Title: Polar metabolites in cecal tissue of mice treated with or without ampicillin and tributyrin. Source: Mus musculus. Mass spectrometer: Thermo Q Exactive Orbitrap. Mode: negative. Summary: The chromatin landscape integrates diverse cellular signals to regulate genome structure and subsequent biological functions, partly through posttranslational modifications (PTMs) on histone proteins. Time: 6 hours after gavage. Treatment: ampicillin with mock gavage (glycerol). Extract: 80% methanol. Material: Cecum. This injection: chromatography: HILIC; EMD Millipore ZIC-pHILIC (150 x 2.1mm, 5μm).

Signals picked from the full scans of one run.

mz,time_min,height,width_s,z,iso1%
112.023,1.16,5.3e4,80,-,-
138.031,1.16,4.0e4,10,-,-
110.044,1.16,3.3e4,14,-,-
60.962,1.19,3.8e4,10,-,-
143.035,1.19,3.6e4,8,-,-
127.015,1.26,3.3e4,38,-,-
133.060,1.36,4.3e4,6,-,-
173.047,1.36,4.0e4,24,-,-
61.024,1.43,4.0e4,8,-,-
113.024,1.43,3.8e4,91,-,-
61.009,1.46,1.6e5,12,-,-
60.977,1.49,1.6e5,8,-,-
122.036,1.49,1.2e5,10,-,-
93.009,1.49,9.5e4,14,-,-
225.089,1.49,4.1e4,12,-,-
97.030,1.49,3.3e4,12,-,-
72.992,1.52,2.0e5,12,-,-
60.962,1.52,3.7e4,26,-,-
72.992,1.56,1.9e5,6,-,-
91.030,1.59,3.7e5,16,1,5
82.030,1.59,2.4e5,37,-,-
131.036,1.59,2.0e5,16,-,-
66.010,1.59,1.9e5,16,-,-
107.025,1.59,1.8e5,34,-,-
124.052,1.59,1.7e5,18,-,-
157.052,1.59,1.5e5,16,-,-
150.067,1.59,1.5e5,16,-,-
108.057,1.59,1.3e5,18,-,-
108.020,1.59,1.3e5,16,-,-
163.062,1.59,1.2e5,16,-,-
134.072,1.59,1.0e5,28,-,-
81.046,1.59,1.0e5,28,-,-
173.083,1.59,9.9e4,16,-,-
90.010,1.59,9.8e4,18,-,-
172.063,1.59,8.5e4,14,-,-
149.047,1.59,8.1e4,26,-,-
144.057,1.59,8.0e4,18,-,-
94.005,1.59,7.8e4,18,-,-
116.025,1.59,7.5e4,16,-,-
107.038,1.59,7.1e4,16,-,-
161.083,1.59,7.0e4,14,-,-
175.062,1.59,6.9e4,14,-,-
135.031,1.59,6.8e4,8,-,-
198.078,1.59,6.4e4,16,-,-
213.089,1.59,6.4e4,16,-,-
97.041,1.59,6.2e4,45,-,-
177.078,1.59,6.2e4,10,-,-
97.004,1.59,6.0e4,20,-,-
121.041,1.59,6.0e4,18,-,-
67.030,1.59,5.7e4,16,-,-
104.026,1.59,5.5e4,16,-,-
123.020,1.59,5.2e4,30,-,-
94.041,1.59,4.9e4,18,-,-
120.020,1.59,4.8e4,16,-,-
110.044,1.59,4.5e4,16,-,-
146.036,1.59,4.5e4,10,-,-
185.083,1.59,4.3e4,8,-,-
160.063,1.59,4.2e4,12,-,-
164.047,1.59,4.2e4,28,-,-
158.047,1.59,4.2e4,16,-,-
160.052,1.59,4.1e4,8,-,-
119.061,1.59,4.1e4,16,-,-
189.078,1.59,4.1e4,16,-,-
191.057,1.59,4.1e4,14,-,-
100.041,1.59,3.9e4,46,-,-
190.073,1.59,3.8e4,26,-,-
129.019,1.59,3.6e4,67,-,-
200.094,1.59,3.5e4,12,-,-
153.031,1.59,3.5e4,8,-,-
184.063,1.59,3.4e4,12,-,-
183.067,1.59,3.4e4,8,-,-
68.014,1.62,3.2e5,22,-,-
69.009,1.62,1.6e5,18,-,-
96.057,1.62,9.2e4,44,-,-
98.036,1.62,8.3e4,44,-,-
140.046,1.62,6.1e4,26,-,-
84.020,1.62,5.6e4,26,-,-
72.993,1.66,2.3e5,14,-,-
149.994,1.66,9.2e4,82,-,-
111.009,1.66,5.0e4,30,-,-
85.004,1.66,4.6e4,30,-,-
61.024,1.66,4.5e4,12,-,-
122.000,1.66,3.8e4,61,-,-
167.058,1.66,3.7e4,6,-,-
138.020,1.66,3.7e4,51,-,-
60.931,1.66,3.4e4,14,-,-
170.021,1.69,1.9e5,67,-,-
60.978,1.69,1.3e5,6,-,-
61.009,1.69,1.2e5,10,-,-
134.895,1.82,8.8e4,22,-,-
686.521,1.86,8.8e4,11,-,-
60.978,1.88,8.7e4,7,-,-
114.056,1.88,7.0e4,38,-,-
673.481,1.89,3.8e5,11,-,-
721.481,1.89,2.0e5,11,1,42
479.355,1.89,1.9e5,11,-,-
711.534,1.89,1.5e5,9,-,-
707.502,1.89,1.4e5,11,-,-
806.570,1.89,1.3e5,13,-,-
735.534,1.89,1.2e5,11,-,-
709.518,1.89,1.2e5,9,-,-
671.466,1.89,1.2e5,7,-,-
792.521,1.89,1.1e5,7,-,-
637.306,1.89,8.2e4,7,-,-
713.513,1.89,8.1e4,7,1,74
737.549,1.89,6.9e4,11,-,-
830.569,1.89,5.7e4,7,-,-
535.283,1.89,4.8e4,6,-,-
863.487,1.89,4.0e4,7,-,-
421.226,1.91,2.9e5,18,1,23
93.009,1.91,7.7e4,7,-,-
150.031,1.91,5.4e4,19,-,-
161.083,1.91,4.1e4,19,-,-
60.962,1.91,4.0e4,22,-,-
144.992,1.91,4.0e4,25,-,-
162.079,1.91,3.9e4,9,-,-
117.020,1.91,3.3e4,7,-,-
770.536,1.92,3.4e5,11,-,-
776.521,1.92,3.2e5,11,1,47
754.541,1.92,2.7e5,13,1,31
697.482,1.92,2.1e5,13,1,46
794.536,1.92,2.1e5,15,-,-
802.539,1.92,1.9e5,9,1,54
685.517,1.92,1.8e5,11,-,-
805.506,1.92,1.8e5,15,-,-
527.304,1.92,1.5e5,11,-,-
756.555,1.92,1.3e5,9,-,-
804.554,1.92,1.2e5,13,1,54
465.631,1.92,1.2e5,9,-,-
507.369,1.92,1.1e5,11,-,-
768.519,1.92,1.0e5,13,-,-
779.599,1.92,1.0e5,9,-,-
603.478,1.92,8.0e4,11,-,-
800.522,1.92,7.1e4,7,-,-
661.438,1.92,6.3e4,9,-,-
713.547,1.92,6.2e4,11,-,-
381.246,1.94,5.6e4,9,-,-
461.274,1.95,3.8e5,14,-,-
480.288,1.95,1.7e5,16,-,-
674.485,1.95,1.3e5,13,-,-
744.519,1.95,1.2e5,13,-,-
774.509,1.95,1.2e5,13,-,-
766.503,1.95,1.1e5,13,-,-
661.557,1.95,8.8e4,11,-,-
784.551,1.95,8.1e4,15,-,-
790.503,1.95,7.4e4,13,-,-
505.317,1.95,6.3e4,9,-,-
66.010,1.97,1.7e5,20,-,-
69.009,1.97,1.6e5,9,-,-
383.353,1.97,7.1e4,7,-,-
387.185,1.97,4.4e4,7,-,-
110.044,1.97,3.4e4,11,-,-
508.318,1.98,2.8e5,14,-,-
496.319,1.98,1.5e5,14,-,-
713.625,1.98,1.4e5,7,-,-
853.497,1.98,9.8e4,11,-,-
631.545,1.98,8.9e4,9,-,-
506.302,1.98,7.0e4,7,-,-
535.546,1.98,6.6e4,7,-,-
250.145,2.00,2.8e5,13,1,18
353.216,2.00,2.2e5,18,-,-
381.337,2.00,1.3e5,11,-,-
249.150,2.00,7.6e4,5,-,-
239.067,2.00,3.7e4,7,-,-
143.071,2.00,3.6e4,13,-,-
827.476,2.01,3.3e5,9,1,43
713.271,2.01,3.1e5,14,-,-
645.562,2.01,2.4e5,13,1,53
585.329,2.01,1.9e5,12,-,-
451.453,2.01,1.5e5,11,-,-
315.137,2.03,2.3e5,9,-,-
365.164,2.03,1.3e5,11,-,-
355.322,2.03,1.1e5,18,-,-
577.324,2.04,3.0e5,7,-,-
443.247,2.04,2.7e5,12,-,-
665.391,2.04,2.7e5,9,-,-
777.480,2.04,2.2e5,9,-,-
531.303,2.04,1.9e5,7,-,-
664.525,2.04,1.3e5,9,-,-
635.291,2.04,8.5e4,7,-,-
91.022,2.06,1.5e5,18,-,-
323.189,2.06,1.2e5,7,-,-
154.087,2.06,1.0e5,96,-,-
237.117,2.06,4.0e4,7,-,-
847.444,2.07,2.7e5,9,-,-
665.536,2.07,2.3e5,11,-,-
666.359,2.07,1.9e5,5,-,-
447.065,2.07,1.9e5,7,-,-
651.340,2.07,1.6e5,5,-,-
639.521,2.07,1.2e5,11,-,-
687.519,2.07,1.1e5,5,-,-
439.125,2.07,9.1e4,7,-,-
321.174,2.09,3.8e5,11,-,-
335.190,2.09,2.8e5,11,-,-
279.127,2.09,2.7e5,9,-,-
353.200,2.09,2.5e5,14,-,-
96.960,2.09,2.0e5,11,-,-
337.205,2.09,1.8e5,16,-,-
313.079,2.09,1.5e5,12,-,-
321.210,2.09,1.2e5,20,-,-
